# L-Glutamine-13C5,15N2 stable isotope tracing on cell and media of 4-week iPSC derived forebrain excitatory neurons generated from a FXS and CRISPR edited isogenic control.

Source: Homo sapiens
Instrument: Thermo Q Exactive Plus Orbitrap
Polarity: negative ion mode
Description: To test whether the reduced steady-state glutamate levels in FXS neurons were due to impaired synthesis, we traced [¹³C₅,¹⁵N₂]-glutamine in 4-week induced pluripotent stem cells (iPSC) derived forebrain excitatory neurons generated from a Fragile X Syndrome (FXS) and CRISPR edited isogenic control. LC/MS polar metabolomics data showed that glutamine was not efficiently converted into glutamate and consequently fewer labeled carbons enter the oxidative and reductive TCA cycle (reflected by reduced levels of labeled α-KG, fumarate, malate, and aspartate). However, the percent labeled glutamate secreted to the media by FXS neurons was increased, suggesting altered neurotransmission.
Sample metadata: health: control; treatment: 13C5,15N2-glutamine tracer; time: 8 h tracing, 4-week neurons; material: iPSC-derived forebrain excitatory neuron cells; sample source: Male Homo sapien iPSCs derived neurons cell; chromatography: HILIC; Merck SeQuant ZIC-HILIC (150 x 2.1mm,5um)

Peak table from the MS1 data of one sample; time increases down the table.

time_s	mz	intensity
473	239.023	1.2e5
473	419.086	9.3e4
473	310.114	1.8e5
473	227.068	1.7e5
474	73.028	7.5e5
474	134.061	6.9e5
474	225.089	6.2e5
474	242.104	3.9e5
474	175.024	3.9e5
474	76.003	3.7e5
474	222.078	2.2e5
474	136.014	2.2e5
474	231.100	1.8e5
474	278.116	1.8e5
474	259.095	1.8e5
474	264.100	1.8e5
474	470.115	1.7e5
474	256.095	1.6e5
474	137.054	1.6e5
474	444.087	1.5e5
474	113.019	1.5e5
474	140.034	1.4e5
474	254.079	1.4e5
474	223.096	1.3e5
474	233.104	1.3e5
474	276.100	1.2e5
474	265.084	1.2e5
474	286.106	1.2e5
474	320.126	1.0e5
475	325.184	8.2e5
475	296.115	2.1e5
475	235.121	1.3e5
476	160.081	7.8e5
476	93.044	6.2e5
476	86.000	1.7e5
476	317.133	1.4e5
476	473.240	1.1e5
476	297.039	9.6e4
476	366.878	9.4e4
476	314.302	9.2e4
476	445.083	5.8e5
476	339.200	3.1e5
476	462.129	2.5e5
476	314.090	1.5e5
477	159.029	7.0e5
477	308.112	6.5e5
477	237.124	4.7e5
477	110.071	3.4e5
477	385.116	3.4e5
477	187.072	3.2e5
477	155.058	3.2e5
477	339.032	3.0e5
477	123.008	2.7e5
477	299.099	2.1e5
477	269.088	1.9e5
477	221.012	1.3e5
477	267.072	1.2e5
477	264.073	1.2e5
477	384.119	1.0e5
477	367.334	1.0e5
477	311.169	8.1e5
477	504.180	2.2e5
477	311.122	1.5e5
477	652.244	9.7e4
479	149.089	8.1e5
479	193.079	6.8e5
479	141.018	4.6e5
479	297.153	3.5e5
479	176.059	3.2e5
479	205.052	3.2e5
479	78.531	2.9e5
479	217.037	2.0e5
479	296.046	1.5e5
479	417.188	1.4e5
479	516.172	1.0e5
479	236.105	9.5e4
479	336.108	5.6e5
479	563.164	1.0e5
479	673.222	1.0e5
480	90.026	7.1e5
480	138.030	7.1e5
480	177.040	7.1e5
480	651.242	6.3e5
480	178.047	5.2e5
480	123.019	5.1e5
480	111.008	5.0e5
480	193.086	4.8e5
480	637.245	4.6e5
480	136.064	3.9e5
480	196.072	3.6e5
480	222.062	3.6e5
480	173.089	3.2e5
480	207.051	2.9e5
480	312.132	2.8e5
480	230.068	2.7e5
480	259.095	2.4e5
480	126.030	2.3e5
480	227.105	2.2e5
480	312.119	2.2e5
480	229.540	1.4e5
480	277.033	1.3e5
481	225.089	6.6e5
481	183.067	6.4e5
481	110.023	6.0e5
481	228.089	5.9e5
481	127.050	5.6e5
481	89.013	4.9e5
481	147.030	4.9e5
481	176.046	4.6e5
481	255.100	4.4e5
481	229.084	4.2e5
481	205.035	3.6e5
481	243.100	3.6e5
481	230.104	3.5e5
481	162.078	3.4e5
481	117.045	3.4e5
481	226.073	3.4e5
481	144.037	3.2e5
481	239.105	3.2e5
481	252.100	3.1e5
481	241.084	3.0e5
481	246.100	3.0e5
481	253.084	2.9e5
481	240.089	2.9e5
481	244.084	2.7e5
481	257.116	2.6e5
481	115.028	2.5e5
481	79.029	2.4e5
481	312.111	2.3e5
481	258.100	2.1e5
481	282.111	2.0e5
481	267.100	2.0e5
481	227.068	2.0e5
481	148.062	1.9e5
481	192.088	1.9e5
481	231.100	1.9e5
481	221.067	1.8e5
481	572.167	1.8e5
481	223.073	1.7e5
481	120.037	1.7e5
481	264.101	1.7e5
481	226.084	1.6e5
481	231.088	1.6e5
481	234.100	1.6e5
481	283.095	1.6e5
481	229.073	1.6e5
481	271.095	1.5e5
481	256.095	1.5e5
481	257.079	1.5e5
481	123.044	1.5e5
481	294.111	1.4e5
481	242.068	1.3e5
481	296.127	1.3e5
481	273.111	1.2e5
481	241.121	1.2e5
481	279.100	1.2e5
481	239.068	1.2e5
482	636.248	1.8e5
482	628.259	1.0e5
483	334.140	4.4e5
483	457.182	4.4e5
483	152.083	4.4e5
483	99.044	3.4e5
483	456.185	1.5e5
483	326.122	1.4e5
483	535.235	1.0e5
483	270.066	6.3e5
483	690.225	1.1e5
483	416.141	1.0e5
484	555.155	6.8e5
484	150.078	5.4e5
484	152.063	5.2e5
484	331.132	4.9e5
484	331.140	3.1e5
484	133.064	2.9e5
484	325.125	2.4e5
484	411.198	1.9e5
484	105.063	1.8e5
484	392.103	1.8e5
484	242.052	1.6e5
484	330.121	1.6e5
484	518.170	1.5e5
484	234.076	1.3e5
484	138.019	1.1e5
484	237.081	1.0e5
484	446.085	9.3e4
484	352.093	8.9e4
486	382.104	5.3e5
486	149.068	3.2e5
486	554.159	3.1e5
486	152.051	2.9e5
486	148.071	2.7e5
486	410.114	1.9e5
486	105.018	1.8e5
486	150.071	1.6e5
486	140.034	1.3e5
486	149.054	1.3e5
486	424.127	1.2e5
486	556.158	1.4e5
486	439.140	9.1e4
487	116.050	5.6e5
487	132.045	5.0e5
487	121.028	4.9e5
487	203.057	2.1e5
487	148.059	1.6e5
487	84.027	1.5e5
487	664.251	1.4e5
487	215.068	1.3e5
487	227.068	1.3e5
487	167.057	1.1e5
487	599.248	1.7e5
487	542.168	1.3e5
488	236.077	8.0e5
488	340.122	5.4e5
488	176.055	4.7e5
488	133.045	4.7e5
488	184.062	4.3e5
488	201.078	4.1e5
488	210.078	4.0e5
488	158.046	3.6e5
488	213.089	3.6e5
488	174.066	3.3e5
488	165.077	3.0e5
488	212.094	2.8e5
488	200.093	2.8e5
488	564.279	2.7e5
488	191.093	2.5e5
488	164.082	2.5e5
488	169.051	2.4e5
488	174.078	2.3e5
488	199.073	2.1e5
488	132.032	2.0e5
488	155.035	1.9e5
488	182.046	1.8e5
488	137.046	1.6e5
488	162.030	1.6e5
488	149.035	1.6e5
488	374.092	1.5e5
488	172.051	1.5e5
488	323.079	1.4e5
488	121.059	1.2e5
489	581.222	1.2e5
489	339.126	1.1e5
490	147.055	4.6e5
490	146.064	3.3e5
490	140.045	2.8e5
490	147.061	2.7e5
490	153.078	2.5e5
490	132.019	2.2e5
490	343.108	2.2e5
490	84.044	2.2e5
490	144.065	1.6e5
490	158.081	1.6e5
490	376.102	1.3e5
490	123.030	1.3e5
490	137.071	1.3e5
490	238.085	1.1e5
490	212.057	1.1e5
490	249.089	1.0e5
490	480.203	3.2e5
491	502.197	3.6e5
491	89.055	3.4e5
491	76.003	2.8e5
491	453.141	2.8e5
491	268.093	2.4e5
491	104.024	2.1e5
491	322.112	1.9e5
491	381.085	1.6e5
491	103.047	1.4e5
491	326.131	1.4e5
491	148.064	1.4e5
491	384.054	1.3e5
491	185.154	1.1e5
491	411.140	9.2e4
493	116.034	5.5e5
493	305.153	4.6e5
493	152.133	3.0e5
493	326.138	1.1e5
493	655.265	1.1e5
493	182.056	9.5e4
494	222.098	7.6e5
494	441.150	6.9e5
494	131.045	4.8e5
494	152.060	3.9e5
494	150.030	3.3e5
494	120.019	3.2e5
494	117.019	3.1e5
494	105.050	2.6e5
494	185.046	1.9e5
494	218.068	1.8e5
494	172.070	1.6e5
494	180.066	1.5e5
494	363.161	1.5e5
494	170.046	1.4e5
494	153.030	1.3e5
494	136.014	1.2e5
494	227.105	1.1e5
494	218.104	1.1e5
494	234.099	1.1e5
494	125.071	1.0e5
494	201.089	9.3e4
494	221.067	9.0e4
494	533.184	9.9e4
496	267.085	2.5e5
496	133.059	2.2e5
496	529.159	2.0e5
496	493.188	1.2e5
496	186.051	1.0e5
496	105.018	9.7e4
496	361.007	2.0e5
496	555.167	9.1e4
497	608.205	3.9e5
497	616.214	1.2e5
497	215.009	1.2e5
498	132.042	2.1e5
498	151.039	1.0e5
498	146.024	9.9e4
499	293.099	1.8e5
500	326.038	4.3e5
500	404.105	3.2e5
500	280.050	1.0e5
501	496.179	3.4e5
501	103.002	2.0e5
501	349.117	1.5e5
503	174.054	7.8e5
504	329.125	3.1e5
504	103.034	2.9e5
504	377.086	2.5e5
506	117.020	5.1e5
506	149.071	1.4e5
506	214.047	1.2e5
506	99.055	9.5e4
507	135.030	3.5e5
507	143.035	2.0e5
507	119.035	1.4e5
507	156.030	1.1e5
508	279.097	4.0e5
508	143.070	1.5e5
508	302.038	1.4e5
508	74.992	1.3e5
508	286.061	1.1e5
508	173.957	1.0e5
508	334.126	9.6e4
511	144.014	1.2e5
513	111.019	8.3e5
513	76.003	6.0e5
513	135.067	5.0e5
513	212.094	4.9e5
513	127.050	4.1e5
513	98.035	3.8e5
513	137.046	3.7e5
513	94.040	2.9e5
513	207.088	2.9e5
513	100.003	2.7e5
513	224.094	2.7e5
513	97.003	2.7e5
513	84.019	2.6e5
513	123.030	2.6e5
513	187.073	2.3e5
513	253.084	2.2e5
513	121.003	1.8e5
513	139.014	1.8e5
513	125.071	1.8e5
513	271.095	1.7e5
513	266.116	1.5e5
513	127.014	1.3e5
513	85.003	1.3e5
513	209.067	1.2e5
513	447.155	1.1e5
513	126.066	1.0e5
513	117.074	1.0e5
513	247.130	9.9e4
513	297.111	9.3e4
513	286.115	9.0e4
513	255.100	3.8e5
513	230.105	3.6e5
513	220.084	2.3e5
513	248.079	1.1e5
514	201.078	7.7e5
514	184.062	7.6e5
514	152.046	7.4e5
514	214.073	7.3e5
514	135.055	7.2e5
514	190.073	7.1e5
514	158.046	7.0e5
514	164.046	7.0e5
514	108.055	6.8e5
514	114.018	6.8e5
514	166.061	6.7e5
514	117.020	6.6e5
514	185.083	6.5e5
514	123.019	6.4e5
514	134.071	6.4e5
514	213.089	6.3e5
514	138.030	6.2e5
514	150.030	6.0e5
514	161.082	5.8e5
514	139.050	5.8e5
514	120.019	5.7e5
514	228.089	5.7e5
